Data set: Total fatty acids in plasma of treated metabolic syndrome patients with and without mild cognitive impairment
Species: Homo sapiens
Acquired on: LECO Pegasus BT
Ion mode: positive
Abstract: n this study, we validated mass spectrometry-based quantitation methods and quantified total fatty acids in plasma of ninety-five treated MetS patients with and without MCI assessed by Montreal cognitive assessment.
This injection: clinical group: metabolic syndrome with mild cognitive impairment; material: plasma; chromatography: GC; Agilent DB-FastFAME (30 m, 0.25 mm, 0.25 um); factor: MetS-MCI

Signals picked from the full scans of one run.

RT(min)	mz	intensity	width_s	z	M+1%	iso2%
5.54	74.015	2.9e2	99	-	-	-
11.67	74.015	1.7e2	110	-	-	-
13.62	55.054	4.9e4	30	-	-	-
14.87	79.054	1.3e3	35	-	-	-
18.84	67.042	3.2e2	82	-	-	-
19.12	79.042	1.2e2	82	-	-	-
